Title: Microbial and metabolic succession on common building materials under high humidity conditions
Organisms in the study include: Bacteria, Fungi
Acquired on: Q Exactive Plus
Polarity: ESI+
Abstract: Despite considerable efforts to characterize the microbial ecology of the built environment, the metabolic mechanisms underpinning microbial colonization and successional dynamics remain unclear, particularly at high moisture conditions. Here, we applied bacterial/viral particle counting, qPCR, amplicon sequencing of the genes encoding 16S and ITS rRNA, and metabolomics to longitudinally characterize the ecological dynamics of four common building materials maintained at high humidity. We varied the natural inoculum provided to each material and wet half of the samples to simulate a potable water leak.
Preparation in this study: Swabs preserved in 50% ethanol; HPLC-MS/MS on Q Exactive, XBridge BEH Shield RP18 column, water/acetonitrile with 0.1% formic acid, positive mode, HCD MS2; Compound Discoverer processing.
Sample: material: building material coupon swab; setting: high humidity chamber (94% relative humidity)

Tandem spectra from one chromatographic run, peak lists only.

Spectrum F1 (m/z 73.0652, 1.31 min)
56.9655	100
55.0547	9
73.0652	8
50.3174	6

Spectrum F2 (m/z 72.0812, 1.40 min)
72.0813	100
55.0550	34
57.0580	17
56.0501	4
53.0391	2
56.0583	2
51.6148	1
56.2316	1
54.0594	1

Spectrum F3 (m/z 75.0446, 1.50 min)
57.0342	100
56.9655	65
58.0657	14
63.4275	7
51.2519	5

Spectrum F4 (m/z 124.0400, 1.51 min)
124.0392	100
80.0497	5
96.0444	4
87.0793	3
84.9369	2
78.0759	2
55.9451	2

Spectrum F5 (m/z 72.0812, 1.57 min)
72.0813	100
55.0549	52
57.0580	26
56.0500	9
53.0393	3
55.0184	2
53.4194	2
67.3062	1

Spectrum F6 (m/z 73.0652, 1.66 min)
73.0653	100
56.0501	31
55.0548	26
59.9748	19
65.4658	18

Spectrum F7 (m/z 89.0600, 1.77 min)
72.0449	100
72.0813	80
89.0600	8
61.0289	8
50.9918	5

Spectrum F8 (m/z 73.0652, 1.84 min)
73.0653	100
55.0548	17
56.0500	15
64.2012	7
59.4664	7
53.4600	6
71.2846	6

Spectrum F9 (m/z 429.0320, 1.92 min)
255.0153	100
237.0047	22
132.9580	16
256.0173	7
188.9845	5
174.9689	4
323.0411	4
158.9739	4
325.0220	3
130.0500	2
197.9975	2
200.9839	1
169.9647	1
177.0334	1

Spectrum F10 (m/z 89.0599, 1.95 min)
72.0449	100
72.0814	49
61.0290	29
89.0600	5
57.0266	3

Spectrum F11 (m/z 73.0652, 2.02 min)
73.0653	100
55.0549	31
56.0501	20
62.6946	5
51.7175	4

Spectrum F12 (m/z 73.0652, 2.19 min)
73.0653	100
55.0549	33
61.2856	6
63.1295	6
63.8446	6

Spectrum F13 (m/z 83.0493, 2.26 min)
83.0496	100
55.0549	45
72.9207	4
71.0297	3
63.9444	3

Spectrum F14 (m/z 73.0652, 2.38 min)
73.0653	100
55.0548	44
56.0503	12
50.6374	7
60.2624	7
52.9807	7
55.6069	6
50.8424	6
50.5882	5

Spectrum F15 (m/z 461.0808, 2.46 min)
98.9844	100
127.0153	86
201.0522	32
109.0289	5
455.7564	4
359.0295	2
180.1988	2
72.9203	2
74.0983	2

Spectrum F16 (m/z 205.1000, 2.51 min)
188.0700	100
146.0595	39
149.0228	25
138.0546	9
189.0733	8
159.0915	5
144.0803	5
87.0443	5
153.1274	3
57.0704	3
118.0653	3
135.1168	3
139.0579	2
132.0805	2

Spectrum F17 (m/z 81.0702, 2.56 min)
81.0703	100
79.0547	62
53.0392	8
65.9527	4

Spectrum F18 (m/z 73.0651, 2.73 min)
73.0652	100
55.0548	24
63.9552	12

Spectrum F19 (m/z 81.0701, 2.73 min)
81.0704	100
79.0546	63
53.0392	6
65.0390	5
65.9506	4

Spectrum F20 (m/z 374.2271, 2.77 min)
285.1442	100
357.1994	70
374.2264	42
200.0908	34
98.9845	24
147.1487	15
286.1470	8
358.2059	6
132.0291	6
201.0516	5
352.3706	5
102.0916	5
127.0157	4
342.3300	4

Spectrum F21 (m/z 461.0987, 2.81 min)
281.1068	100
353.0902	38
309.1015	19
98.9846	12
127.0153	11
282.1106	10
335.0798	4
201.0520	4
354.0941	3
359.0252	3
73.0472	2
291.6868	2

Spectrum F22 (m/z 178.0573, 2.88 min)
150.0262	100
149.0228	95
113.9636	28
59.0498	19
105.0335	15
141.9581	9
159.9456	8
151.0280	6
131.9741	5
81.0702	3
119.0854	3
95.0860	3
161.0947	2
121.0283	2

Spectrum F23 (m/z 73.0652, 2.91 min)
73.0653	100
55.0548	29
56.0501	10
60.2627	7
51.9209	6
65.0554	6

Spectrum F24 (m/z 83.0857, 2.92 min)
55.0549	100
83.0860	11
68.8397	9
64.3010	8
58.1639	8
59.2782	7

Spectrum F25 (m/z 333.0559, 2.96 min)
212.0369	100
137.0596	17
98.9846	14
213.0406	6
201.9558	6
219.9662	6
313.1414	4
235.0615	3
113.9339	3
79.0307	3
138.0920	3
50.9693	2

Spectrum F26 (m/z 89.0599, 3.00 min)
72.0449	100
61.0290	33
89.0601	18
72.0812	14
57.0100	3

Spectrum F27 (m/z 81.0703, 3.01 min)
81.0703	100
79.0546	56

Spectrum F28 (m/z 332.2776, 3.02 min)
212.0368	100
219.9653	19
98.9844	11
201.9559	10
149.0592	4
166.0318	3
223.0633	3
308.9005	3
145.9661	3
148.8178	3
283.1680	3
143.1180	3
68.0084	2

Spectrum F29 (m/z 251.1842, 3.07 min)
149.0229	100
59.0498	26
120.0570	12
98.9844	6
177.0547	5
101.0598	5
113.9333	4
148.8150	4
150.0261	3
143.9501	3
163.0746	3
162.0773	3
233.1904	3
116.9631	3

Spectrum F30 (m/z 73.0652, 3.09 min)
73.0653	100
55.0549	40
56.0501	15
71.3616	6
64.0682	6
70.5696	6
69.3335	5

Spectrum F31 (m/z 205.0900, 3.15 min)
188.0702	100
146.0597	36
149.0231	16
189.0735	7
144.0804	5
159.0913	5
87.0444	3
163.9397	2
170.0602	2
132.0802	2
118.0652	2
147.0631	2
57.0705	1

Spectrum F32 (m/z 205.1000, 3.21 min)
188.0701	100
146.0596	37
149.0229	21
189.0732	6
144.0802	5
87.0445	5
159.0915	4
163.9396	3
57.0703	3
118.0650	2
132.0805	2
147.0627	1

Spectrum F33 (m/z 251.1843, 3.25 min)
149.0229	100
59.0498	42
120.0569	22
101.0598	9
98.9843	6
150.0265	5
177.0548	5
163.0751	4
224.0913	3
233.1903	3
95.0857	3
162.0990	3
161.0961	3
169.0167	3

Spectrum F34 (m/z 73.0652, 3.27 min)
73.0652	100
55.0548	44
56.0500	14
61.8474	8
54.6235	7
65.8354	6
51.2081	6

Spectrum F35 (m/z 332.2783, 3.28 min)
212.0372	100
219.9651	47
201.9553	25
145.9659	13
98.9845	13
149.0587	11
245.9455	10
191.9718	9
308.8987	9
114.0918	8
126.8950	8
105.0686	7
223.0633	7
174.8100	7

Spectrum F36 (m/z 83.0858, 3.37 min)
55.0549	100
74.2894	10
69.5172	9
72.9195	9
74.3386	9
51.4937	9
63.7423	8

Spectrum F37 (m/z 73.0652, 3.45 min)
73.0652	100
55.0549	22
56.0501	19
60.2615	15
58.4452	12
59.0223	12
61.0161	12
54.6467	12
62.8407	11

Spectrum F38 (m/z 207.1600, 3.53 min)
73.0653	100
59.0498	20
90.9479	13
178.9995	10
188.9146	7
160.9895	6
116.9633	5
72.9375	3
74.0685	2
189.1631	2
93.0701	2
57.0340	2
143.0340	2
161.1325	1

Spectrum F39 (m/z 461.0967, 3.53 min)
281.1067	100
353.0915	30
309.1027	19
359.0270	5
335.0816	5
148.8161	5
345.8737	5
176.1412	4
73.0474	4

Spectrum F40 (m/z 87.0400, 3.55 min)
70.0659	100
56.9653	26
59.0497	23
69.0341	18
60.0815	18

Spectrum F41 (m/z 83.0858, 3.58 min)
55.0550	100
54.0936	8

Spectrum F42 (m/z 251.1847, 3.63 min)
149.0230	100
59.0498	38
120.0569	22
101.0597	6
98.9841	6
177.0551	6
72.9181	4
130.9673	4
178.9252	4
148.8115	4

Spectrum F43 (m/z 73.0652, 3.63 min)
73.0653	100
51.0670	18
66.7477	15
59.8910	15

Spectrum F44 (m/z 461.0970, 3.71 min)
281.1068	100
353.0873	23
309.1020	19
282.1103	14
359.0275	5
381.0861	4
238.7298	4
144.0924	3
192.0392	3
72.9588	2

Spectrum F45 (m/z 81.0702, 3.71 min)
81.0703	100
79.0546	65
53.0393	7

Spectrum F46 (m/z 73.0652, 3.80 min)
73.0652	100
55.0549	37
56.0502	9
65.7015	5
55.4137	5
57.1725	5
56.3458	4

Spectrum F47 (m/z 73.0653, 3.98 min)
73.0653	100
55.0549	18
56.0500	9
62.5545	7
60.2641	7
52.7042	6

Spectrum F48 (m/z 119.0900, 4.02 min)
91.0546	100
72.9376	17
90.9480	12
102.0133	6
78.9975	5
97.0079	5
56.9429	4
92.0581	2
57.0705	2
74.9530	1
86.9689	1
63.9563	1

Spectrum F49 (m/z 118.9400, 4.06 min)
91.0546	100
72.9377	12
90.9483	9
72.0813	5
102.0134	5
78.9974	5
100.1122	2
56.9428	2
92.0577	2
118.9430	2
79.0547	2
97.0077	2
100.9568	1
55.0549	1

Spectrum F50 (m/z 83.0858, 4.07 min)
55.0549	100
52.7344	9

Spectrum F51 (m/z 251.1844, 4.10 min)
149.0229	100
59.0498	37
120.0568	24
98.9843	12
101.0599	6
150.0263	5
137.0954	4
73.0653	4
134.9139	3
183.0842	3
89.0715	3
104.0644	3
115.8591	3
93.9997	2

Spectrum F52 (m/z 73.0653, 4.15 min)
73.0653	100
66.0497	21
60.5246	20
66.0886	18
55.4653	17
58.4180	16

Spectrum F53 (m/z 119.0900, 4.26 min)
91.0545	100
72.9376	15
90.9480	11
78.9975	8
102.0133	6
56.9428	6
92.0581	3
97.0079	3
79.0546	2
110.0613	1
80.0657	1
57.0703	1

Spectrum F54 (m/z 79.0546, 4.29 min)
63.9983	100
79.0546	68
61.0114	18
51.7094	10

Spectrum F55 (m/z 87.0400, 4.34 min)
70.0656	100
59.0497	23
56.9653	19

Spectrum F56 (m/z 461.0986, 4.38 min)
281.1068	100
353.0905	26
309.1027	11
113.9297	7
301.1753	7
190.9057	6
392.9949	6
112.8499	5
73.0474	5
80.9695	5
66.0794	4

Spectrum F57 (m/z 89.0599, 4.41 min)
72.0449	100
61.0290	31
72.0813	13
89.0604	7
64.9495	7

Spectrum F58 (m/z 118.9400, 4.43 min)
91.0545	100
72.9376	25
90.9481	20
102.0134	8
118.9427	7
56.9428	7
78.9974	4
97.0077	3
72.0813	3
101.0597	3
57.0705	3
100.1121	3
55.0546	2
92.0579	2

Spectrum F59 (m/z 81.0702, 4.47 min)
81.0703	100
79.0546	75

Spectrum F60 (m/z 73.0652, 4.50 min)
73.0653	100
55.0549	47
56.0501	16
57.0342	6
50.7939	5

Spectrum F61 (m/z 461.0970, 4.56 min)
281.1064	100
353.0909	30
309.1019	20
359.0264	10
282.1105	6
412.9256	5
79.0769	4
101.0436	4
85.0233	4

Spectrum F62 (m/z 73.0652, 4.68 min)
73.0653	100
55.0549	36
56.0500	11
51.5714	5
56.1544	4
60.8289	4
67.4820	4
53.5845	3
62.6917	3
51.8890	3

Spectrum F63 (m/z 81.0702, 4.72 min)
81.0703	100
79.0546	74
53.0392	8

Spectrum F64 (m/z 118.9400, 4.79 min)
91.0545	100
72.9376	18
90.9480	12
56.9428	7
92.0577	3
102.0133	3
118.9427	3
78.9974	3
72.0812	3
97.0075	2
55.0547	2
100.1121	2
101.0603	2
57.0705	2

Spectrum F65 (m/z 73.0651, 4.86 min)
73.0653	100
55.0548	27
56.0501	14
59.0462	6
50.6381	6

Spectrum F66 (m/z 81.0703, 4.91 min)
81.0702	100
79.0546	79
53.0393	7
73.0979	5
66.0469	5
58.0834	5

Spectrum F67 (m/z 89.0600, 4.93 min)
72.0449	100
89.0600	23
61.0289	23
72.0813	12
62.0396	4

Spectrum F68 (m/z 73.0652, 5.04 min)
73.0654	100
55.0549	47
56.0501	13
62.5716	7
60.2745	7
54.4796	6
50.9260	6

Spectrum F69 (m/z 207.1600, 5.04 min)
73.0653	100
59.0498	19
90.9481	16
178.9994	10
188.9151	8
160.9891	6
72.9377	5
116.9634	5
170.9038	1
131.1065	1
101.0600	1
148.8166	1
95.0862	1
134.9738	1

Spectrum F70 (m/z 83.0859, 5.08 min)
55.0550	100
71.0297	16
80.0041	14

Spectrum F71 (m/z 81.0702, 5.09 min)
81.0702	100
79.0546	74
53.0392	5
72.9175	5

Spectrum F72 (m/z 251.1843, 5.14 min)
149.0230	100
59.0497	34
120.0570	24
98.9844	7
233.1888	5
134.9733	5
194.9409	5
217.1072	4
163.0752	4
95.0859	4
177.0550	3
101.0596	3
73.0653	3
113.9287	3

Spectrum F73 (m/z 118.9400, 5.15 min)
91.0545	100
72.9375	23
90.9478	12
56.9428	7
118.9427	3
78.9976	3
97.0082	2
92.0584	2
72.0811	2
102.0132	2
73.0652	2
100.1116	2
59.0495	1
103.0554	1

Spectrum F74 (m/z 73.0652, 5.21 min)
73.0653	100
55.0549	34
56.0502	6
53.8897	5
53.7923	5
50.6862	5
50.6371	5
55.8714	4

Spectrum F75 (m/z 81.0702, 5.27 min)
81.0703	100
79.0546	65

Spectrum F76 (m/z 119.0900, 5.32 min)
91.0545	100
72.9377	16
90.9479	13
78.9976	6
56.9430	4
102.0135	4
97.0083	3
92.0578	3
79.0547	2
74.9534	2
59.0496	1
57.0705	1
90.0230	1
63.9740	1

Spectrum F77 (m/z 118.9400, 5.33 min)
91.0546	100
72.9377	14
90.9480	14
78.9975	7
118.9431	6
56.9428	6
97.0079	5
72.0812	3
102.0133	3
92.0576	3
100.9574	2
79.0547	2
100.1127	1
73.0654	1

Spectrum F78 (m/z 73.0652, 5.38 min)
73.0653	100
55.0548	17
56.0500	10
50.6370	6
64.1249	6
67.7229	6
66.3026	6

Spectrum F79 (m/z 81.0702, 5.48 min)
81.0704	100
79.0547	60

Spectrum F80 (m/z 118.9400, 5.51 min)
91.0545	100
72.9376	22
90.9481	18
56.9428	8
118.9425	4
78.9975	4
102.0134	2
79.0543	2
90.0240	2
72.0813	2
57.0704	2
97.0079	2

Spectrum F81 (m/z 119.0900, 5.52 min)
91.0545	100
72.9376	20
90.9479	11
102.0133	8
78.9974	6
56.9428	3
97.0078	3
57.0707	2
92.0575	2
53.0793	1

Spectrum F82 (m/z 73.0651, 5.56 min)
73.0653	100
55.0548	44
53.4123	7
56.0501	7
51.9367	6

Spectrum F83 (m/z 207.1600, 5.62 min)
73.0653	100
59.0498	18
90.9478	17
188.9142	13
178.9996	13
72.9375	8
116.9632	7
160.9894	6
131.1066	2
101.0599	2
130.9789	2
189.1634	2
57.0342	2
149.1315	1

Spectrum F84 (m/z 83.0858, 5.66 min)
55.0549	100
61.2621	13
58.6352	13
69.2486	12

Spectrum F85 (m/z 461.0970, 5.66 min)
281.1069	100
353.0915	28
309.1021	21
359.0259	8
73.0471	6
341.0150	6
212.0390	6
315.7804	5
354.0929	5
356.8405	5
148.8165	4
70.0041	4
71.9849	3

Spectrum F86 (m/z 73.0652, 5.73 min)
73.0652	100
55.0549	21
50.6376	17
50.2386	14
57.6927	13

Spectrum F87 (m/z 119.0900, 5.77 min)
91.0545	100
72.9375	14
78.9975	7
90.9480	7
102.0134	3
56.9428	3
97.0077	3
92.0579	3
79.0547	2
72.9175	2
95.0337	1

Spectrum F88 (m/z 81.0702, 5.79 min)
81.0704	100
79.0547	86
53.0392	12
71.0259	7
54.0550	6

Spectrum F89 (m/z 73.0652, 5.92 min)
73.0653	100
55.0548	17
53.4118	11
59.7681	10
59.6285	9

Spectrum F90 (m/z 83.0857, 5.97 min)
55.0550	100
71.0298	13
69.0022	10

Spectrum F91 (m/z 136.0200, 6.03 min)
73.0653	100
72.9377	82
90.9480	76
136.0213	59
118.9426	40
74.9533	33
56.9429	30
74.0690	9
93.8804	8
90.0248	8
90.0199	7
59.0464	6
